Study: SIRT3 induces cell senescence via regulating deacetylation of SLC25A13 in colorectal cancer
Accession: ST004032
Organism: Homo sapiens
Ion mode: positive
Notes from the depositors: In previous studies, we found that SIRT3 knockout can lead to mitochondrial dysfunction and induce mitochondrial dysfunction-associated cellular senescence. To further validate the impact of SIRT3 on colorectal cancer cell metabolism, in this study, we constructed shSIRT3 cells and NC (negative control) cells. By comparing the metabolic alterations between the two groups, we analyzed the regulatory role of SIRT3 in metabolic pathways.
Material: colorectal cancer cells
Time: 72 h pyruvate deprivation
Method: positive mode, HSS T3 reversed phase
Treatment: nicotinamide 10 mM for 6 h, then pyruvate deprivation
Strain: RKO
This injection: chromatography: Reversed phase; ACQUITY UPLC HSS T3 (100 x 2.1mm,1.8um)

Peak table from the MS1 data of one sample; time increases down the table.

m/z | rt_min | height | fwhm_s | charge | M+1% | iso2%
219.133 | 8.10 | 3.9e6 | 3 | - | - | -
384.770 | 8.10 | 3.5e6 | 4 | 2 | 53 | -
394.126 | 8.10 | 2.9e6 | 4 | - | - | -
174.148 | 8.10 | 2.8e6 | 3 | - | - | -
105.070 | 8.10 | 2.5e6 | 4 | - | - | -
119.073 | 8.10 | 2.5e6 | 3 | - | - | -
279.099 | 8.10 | 2.2e6 | 3 | - | - | -
102.046 | 8.10 | 1.9e6 | 3 | - | - | -
243.096 | 8.10 | 1.8e6 | 4 | - | - | -
483.119 | 8.10 | 1.8e6 | 4 | - | - | -
304.131 | 8.10 | 1.8e6 | 3 | - | - | -
370.134 | 8.10 | 1.4e6 | 4 | - | - | -
498.015 | 8.10 | 1.3e6 | 3 | - | - | -
422.156 | 8.10 | 4.6e5 | 3 | - | - | -
312.190 | 8.11 | 3.3e6 | 4 | - | - | -
246.144 | 8.11 | 3.1e6 | 6 | - | - | -
192.137 | 8.11 | 3.1e6 | 3 | - | - | -
221.169 | 8.11 | 3.0e6 | 5 | - | - | -
344.180 | 8.11 | 2.7e6 | 4 | - | - | -
358.195 | 8.11 | 2.2e6 | 4 | - | - | -
328.137 | 8.11 | 2.2e6 | 3 | - | - | -
330.201 | 8.11 | 2.0e6 | 4 | - | - | -
144.080 | 8.11 | 1.9e6 | 3 | - | - | -
449.222 | 8.11 | 1.7e6 | 4 | - | - | -
336.154 | 8.11 | 1.6e6 | 4 | - | - | -
601.330 | 8.11 | 1.4e6 | 4 | - | - | -
526.358 | 8.11 | 1.2e6 | 3 | - | - | -
401.201 | 8.11 | 1.1e6 | 4 | - | - | -
362.757 | 8.11 | 1.1e6 | 3 | - | - | -
260.159 | 8.11 | 1.1e6 | 9 | - | - | -
768.532 | 8.11 | 1.1e6 | 4 | - | - | -
374.154 | 8.11 | 5.6e5 | 8 | - | - | -
585.372 | 8.13 | 5.6e6 | 4 | - | - | -
584.203 | 8.13 | 4.4e6 | 3 | - | - | -
360.200 | 8.13 | 3.2e6 | 3 | - | - | -
242.174 | 8.13 | 3.0e6 | 5 | - | - | -
263.683 | 8.13 | 2.5e6 | 4 | - | - | -
267.096 | 8.13 | 2.4e6 | 3 | - | - | -
237.122 | 8.13 | 1.7e6 | 3 | - | - | -
258.661 | 8.13 | 1.4e6 | 3 | - | - | -
263.934 | 8.13 | 1.3e6 | 5 | - | - | -
351.241 | 8.13 | 1.2e6 | 3 | - | - | -
120.044 | 8.13 | 9.0e5 | 3 | - | - | -
267.783 | 8.13 | 9.0e5 | 3 | - | - | -
300.190 | 8.13 | 7.7e5 | 4 | - | - | -
249.126 | 8.13 | 7.4e5 | 4 | - | - | -
298.127 | 8.14 | 4.9e6 | 3 | - | - | -
189.123 | 8.14 | 4.5e6 | 4 | - | - | -
710.218 | 8.14 | 4.4e6 | 3 | - | - | -
217.104 | 8.14 | 4.1e6 | 3 | - | - | -
621.190 | 8.14 | 4.1e6 | 3 | - | - | -
709.931 | 8.14 | 4.0e6 | 3 | - | - | -
828.252 | 8.14 | 3.8e6 | 3 | - | - | -
710.075 | 8.14 | 3.4e6 | 3 | - | - | -
203.138 | 8.14 | 3.1e6 | 4 | - | - | -
828.085 | 8.14 | 2.7e6 | 3 | - | - | -
258.169 | 8.14 | 2.4e6 | 4 | - | - | -
233.149 | 8.14 | 2.4e6 | 5 | - | - | -
621.441 | 8.14 | 2.3e6 | 3 | - | - | -
292.605 | 8.14 | 2.1e6 | 3 | - | - | -
710.361 | 8.14 | 1.9e6 | 3 | - | - | -
346.221 | 8.14 | 1.9e6 | 6 | - | - | -
436.227 | 8.14 | 1.5e6 | 3 | - | - | -
76.040 | 8.14 | 1.3e6 | 11 | - | - | -
420.142 | 8.14 | 8.9e5 | 13 | - | - | -
447.152 | 8.14 | 8.8e5 | 3 | - | - | -
158.117 | 8.14 | 4.7e5 | 9 | - | - | -
81.053 | 8.14 | 4.7e5 | 130 | - | - | -
617.945 | 8.16 | 5.8e6 | 3 | - | - | -
706.366 | 8.16 | 4.8e6 | 3 | - | - | -
618.196 | 8.16 | 3.6e6 | 3 | - | - | -
706.509 | 8.16 | 3.5e6 | 3 | - | - | -
82.065 | 8.16 | 3.2e6 | 188 | - | - | -
705.793 | 8.16 | 2.6e6 | 3 | - | - | -
709.788 | 8.16 | 2.3e6 | 3 | - | - | -
434.778 | 8.16 | 1.8e6 | 4 | 2 | 54 | -
243.133 | 8.16 | 1.6e6 | 3 | - | - | -
201.123 | 8.16 | 1.3e6 | 7 | - | - | -
621.566 | 8.16 | 1.2e6 | 6 | - | - | -
369.212 | 8.16 | 8.2e5 | 6 | - | - | -
826.591 | 8.16 | 5.7e5 | 5 | - | - | -
394.162 | 8.17 | 6.0e6 | 3 | 1 | 16 | -
296.134 | 8.17 | 5.7e6 | 4 | - | - | -
823.591 | 8.17 | 4.9e6 | 3 | - | - | -
823.424 | 8.17 | 4.5e6 | 3 | 3 | 82 | -
617.820 | 8.17 | 4.0e6 | 3 | 2 | 61 | -
298.095 | 8.17 | 3.8e6 | 3 | - | - | -
271.176 | 8.17 | 3.4e6 | 3 | 2 | 29 | -
823.925 | 8.17 | 3.2e6 | 3 | - | - | -
90.055 | 8.17 | 3.2e6 | 4 | - | - | -
376.170 | 8.17 | 2.3e6 | 4 | - | - | -
288.687 | 8.17 | 2.3e6 | 3 | - | - | -
348.175 | 8.17 | 2.1e6 | 4 | - | - | -
221.115 | 8.17 | 1.9e6 | 3 | - | - | -
618.446 | 8.17 | 1.7e6 | 3 | - | - | -
288.938 | 8.17 | 1.6e6 | 3 | - | - | -
304.863 | 8.17 | 1.6e6 | 4 | 3 | 40 | -
98.024 | 8.17 | 1.5e6 | 3 | - | - | -
258.073 | 8.17 | 1.3e6 | 3 | - | - | -
823.256 | 8.17 | 1.3e6 | 4 | - | - | -
